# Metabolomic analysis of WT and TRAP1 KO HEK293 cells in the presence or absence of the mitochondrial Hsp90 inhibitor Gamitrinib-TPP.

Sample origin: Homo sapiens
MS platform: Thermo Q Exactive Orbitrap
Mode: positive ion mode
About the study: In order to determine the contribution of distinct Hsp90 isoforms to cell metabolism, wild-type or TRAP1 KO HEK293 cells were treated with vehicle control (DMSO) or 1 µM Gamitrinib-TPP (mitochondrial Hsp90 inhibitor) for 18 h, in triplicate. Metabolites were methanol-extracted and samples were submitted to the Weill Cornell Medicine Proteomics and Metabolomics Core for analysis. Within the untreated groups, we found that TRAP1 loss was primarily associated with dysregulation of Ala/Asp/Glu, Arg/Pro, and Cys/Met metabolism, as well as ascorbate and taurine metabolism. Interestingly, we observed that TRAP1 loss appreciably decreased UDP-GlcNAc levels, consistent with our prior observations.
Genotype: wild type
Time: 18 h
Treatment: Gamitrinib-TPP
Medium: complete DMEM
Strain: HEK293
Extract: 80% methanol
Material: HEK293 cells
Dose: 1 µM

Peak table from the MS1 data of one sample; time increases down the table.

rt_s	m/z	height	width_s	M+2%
575	168.946	1.0e5	36	-
575	219.072	1.9e4	12	-
575	262.077	1.8e4	22	-
577	197.090	5.7e4	21	-
577	210.957	4.3e4	44	-
577	338.884	2.8e4	37	-
577	270.965	2.2e4	38	-
577	296.918	1.9e4	29	-
577	186.912	1.8e4	40	-
577	238.074	1.8e4	13	-
577	147.959	1.7e4	37	-
578	144.927	2.0e5	44	-
578	322.910	1.3e5	37	-
578	321.914	3.5e4	34	-
578	78.956	3.2e4	73	-
578	304.899	3.0e4	25	-
578	278.903	2.7e4	32	-
578	302.974	2.1e4	46	-
578	172.152	2.1e4	48	-
578	207.097	1.9e4	8	-
579	148.114	7.2e4	25	-
579	111.092	2.1e4	76	-
579	400.887	2.0e4	40	-
581	234.918	4.3e4	34	-
581	250.949	2.8e4	45	-
581	247.129	2.4e4	21	-
582	389.016	1.9e4	22	-
582	327.008	1.8e4	46	-
583	105.110	2.3e5	28	-
583	104.103	2.6e4	21	-
583	323.909	2.2e4	39	-
583	147.118	2.0e4	22	-
583	218.139	1.7e4	20	-
583	109.076	1.7e4	47	-
585	202.069	1.3e5	23	-
585	284.134	5.4e4	17	-
585	306.116	2.8e4	16	-
585	429.092	1.8e4	13	-
586	177.087	5.0e4	13	-
586	287.040	2.7e4	23	-
586	243.109	1.9e4	12	-
587	285.043	1.6e5	25	-
587	183.043	3.4e4	12	-
587	234.108	2.2e4	10	-
587	169.058	1.7e4	14	-
589	233.107	7.1e4	16	-
589	407.110	3.8e4	12	-
589	225.022	3.1e4	22	-
589	172.097	1.7e4	46	-
589	162.951	1.7e4	38	-
589	193.002	1.6e4	39	-
590	371.113	4.3e4	12	-
590	113.034	2.6e4	14	-
590	230.113	2.4e4	10	-
590	163.054	2.0e4	18	-
590	151.061	1.8e4	9	-
590	159.076	1.7e4	14	-
591	180.087	1.2e5	32	-
591	210.017	1.0e5	15	-
591	148.097	1.0e5	35	-
591	149.027	6.2e4	13	-
591	162.076	4.9e4	29	-
591	100.051	2.0e4	51	-
593	247.140	1.2e5	14	-
593	261.144	3.4e4	22	-
593	174.087	2.9e4	14	-
593	230.122	1.8e4	13	-
594	204.009	9.7e4	10	-
594	193.095	7.7e4	15	-
594	290.160	7.1e4	11	-
594	147.022	5.6e4	11	-
594	261.121	3.0e4	12	-
594	286.044	2.7e4	21	-
595	236.073	3.7e4	20	-
595	209.069	2.7e4	13	-
595	266.172	2.0e4	22	-
595	394.301	1.9e4	27	-
595	220.557	1.8e4	15	-
595	336.997	1.7e4	16	-
595	218.138	1.7e4	11	-
596	229.118	1.8e5	17	-
596	279.038	1.3e5	24	-
596	224.059	1.0e5	12	-
596	190.107	5.3e4	18	-
596	243.095	3.3e4	23	-
596	161.092	2.8e4	23	-
596	361.041	2.6e4	21	-
596	250.178	2.0e4	27	-
596	165.001	1.8e4	23	-
598	307.026	1.0e5	22	-
598	198.089	4.3e4	15	-
598	175.119	3.9e4	18	-
598	401.214	3.7e4	14	-
598	405.199	3.2e4	23	-
598	290.075	2.6e4	16	-
598	216.066	2.2e4	13	-
598	323.001	2.1e4	23	-
598	251.031	2.0e4	19	-
598	323.040	1.9e4	18	-
598	443.124	1.9e4	19	-
598	183.975	1.7e4	39	-
598	308.091	1.7e4	26	-
598	265.065	1.6e4	16	-
599	219.026	1.2e5	20	-
599	459.102	5.8e4	19	-
599	301.021	5.8e4	24	-
599	424.996	5.6e4	19	-
599	114.055	5.5e4	10	-
599	164.930	5.3e4	33	-
599	79.990	5.2e4	12	-
599	106.972	3.4e4	77	-
599	339.060	3.0e4	24	-
599	306.030	3.0e4	10	-
599	204.993	2.8e4	65	-
599	225.034	2.8e4	18	-
599	323.082	2.6e4	19	-
599	385.003	2.3e4	11	-
600	80.948	9.2e4	25	-
600	393.297	7.4e4	24	-
600	233.063	7.3e4	11	-
600	158.081	3.8e4	28	-
600	239.139	3.4e4	28	-
600	82.945	3.3e4	27	-
600	204.098	3.2e4	9	-
600	280.042	3.1e4	19	-
600	473.092	3.0e4	17	-
600	244.067	2.6e4	20	-
600	328.011	2.5e4	19	-
600	96.922	2.4e4	47	-
601	383.115	1.7e5	13	-
601	320.065	1.3e5	29	-
601	72.055	1.0e5	6	-
601	146.092	8.0e4	49	-
601	264.062	7.9e4	25	-
601	265.058	7.6e4	23	-
601	275.134	6.7e4	14	-
601	509.072	5.0e4	14	-
601	236.149	3.2e4	11	-
601	203.040	3.1e4	19	-
601	323.011	3.0e4	15	-
601	495.074	3.0e4	19	-
601	383.103	3.0e4	18	-
602	213.098	1.1e5	18	-
602	176.029	1.0e5	10	-
602	406.985	6.2e4	18	-
602	277.075	5.0e4	6	-
602	135.102	4.6e4	49	-
602	199.180	4.4e4	7	-
602	164.136	3.8e4	23	-
602	297.117	3.2e4	7	-
604	132.055	1.7e5	8	-
604	252.144	7.0e4	30	-
604	235.080	6.6e4	22	-
604	304.087	5.2e4	18	-
605	216.033	1.3e5	8	-
605	210.054	1.2e5	14	-
605	140.068	1.2e5	10	-
605	255.093	7.4e4	10	-
605	212.017	5.1e4	13	-
605	124.039	5.1e4	15	-
605	282.005	2.4e4	7	-
605	232.007	2.0e4	5	-
606	133.068	2.3e5	18	-
606	137.071	5.9e4	14	-
606	394.130	5.7e4	10	-
606	247.129	5.5e4	11	-
606	260.171	5.2e4	10	-
607	329.092	1.2e5	11	-
607	410.108	2.2e4	7	-
608	88.112	1.5e5	5	-
608	343.086	8.3e4	8	-
608	307.098	4.0e4	10	-
608	544.153	3.3e4	10	-
608	675.222	2.8e4	8	-
610	87.079	2.5e5	14	-
610	190.130	1.4e5	14	-
610	496.216	1.0e5	8	-
610	192.014	1.0e5	16	-
610	263.134	9.9e4	11	-
610	170.029	7.9e4	11	-
610	188.176	3.0e4	11	-
611	72.055	2.1e5	12	-
611	334.121	2.0e5	15	-
611	389.179	1.6e5	11	-
611	547.267	1.3e5	7	-
611	198.097	7.0e4	29	-
611	525.285	3.5e4	7	-
612	152.022	1.9e5	15	-
612	366.116	1.7e5	24	-
612	438.179	1.3e5	10	-
612	365.146	1.2e5	12	-
612	426.168	1.2e5	7	-
612	542.230	1.2e5	6	-
612	317.080	8.4e4	13	-
612	138.091	7.5e4	55	-
612	128.143	7.0e4	19	-
612	115.050	3.7e4	21	-
612	295.086	2.3e4	8	-
613	411.161	2.1e5	11	-
613	522.171	1.3e5	9	-
